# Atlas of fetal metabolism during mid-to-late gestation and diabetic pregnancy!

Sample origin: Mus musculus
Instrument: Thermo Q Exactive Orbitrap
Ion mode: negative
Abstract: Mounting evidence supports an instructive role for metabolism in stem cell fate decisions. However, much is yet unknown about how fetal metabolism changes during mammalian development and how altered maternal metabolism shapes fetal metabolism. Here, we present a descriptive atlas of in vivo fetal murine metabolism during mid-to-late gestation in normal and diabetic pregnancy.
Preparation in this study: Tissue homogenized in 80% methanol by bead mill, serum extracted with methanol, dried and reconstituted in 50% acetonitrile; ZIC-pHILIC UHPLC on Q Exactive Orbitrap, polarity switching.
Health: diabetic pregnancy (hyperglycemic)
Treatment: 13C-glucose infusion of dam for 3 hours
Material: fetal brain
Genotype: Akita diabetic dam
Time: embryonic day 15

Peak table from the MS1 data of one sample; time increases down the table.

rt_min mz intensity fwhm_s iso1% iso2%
4.25 111.0180 3.4e6 34 5 -
4.25 89.0004 5.0e5 25 - -
4.25 135.0641 2.7e5 31 - -
4.25 89.0346 2.4e5 44 - -
4.30 92.0325 2.1e7 34 - -
4.30 89.0133 1.8e6 19 - -
4.30 89.0451 5.9e5 19 10 -
4.30 89.0160 4.1e5 25 - -
4.36 91.0381 4.1e5 28 - -
4.41 135.0291 1.5e6 38 7 -
4.41 396.0686 1.2e6 16 13 4
4.46 152.0002 7.7e6 25 3 4
4.46 372.1020 3.3e5 19 15 -
4.52 130.0852 1.3e7 38 6 -
4.52 90.0259 4.8e6 16 - -
4.57 217.0808 1.5e6 32 13 5
4.57 306.0556 1.3e6 16 12 3
4.62 128.0333 3.1e6 35 7 3
4.62 103.0130 4.8e5 25 3 -
4.62 160.0957 2.3e5 32 - -
4.68 89.0225 2.7e7 10 - -
4.73 155.0076 5.3e5 29 16 5
4.83 89.0225 1.0e7 16 - -
4.83 187.0703 9.4e5 28 8 -
4.83 195.0423 3.0e5 25 9 -
4.89 146.0438 1.0e7 25 5 50
4.89 144.0282 1.5e6 25 5 6
4.89 126.0176 7.4e5 25 5 -
4.89 178.0700 7.4e5 28 7 -
4.89 116.0333 3.5e5 28 5 -
4.94 267.0716 4.9e5 31 11 -
4.94 119.0329 2.6e5 57 - -
5.04 189.0384 1.2e6 22 7 1
5.04 203.0654 3.9e5 25 10 -
5.09 203.0805 4.5e6 25 11 -
5.09 124.9894 3.2e6 19 2 4
5.09 225.0624 2.8e5 25 10 -
5.20 199.0356 7.1e6 25 5 1
5.20 75.0069 3.7e5 366 - -
5.25 391.0619 5.3e5 28 12 -
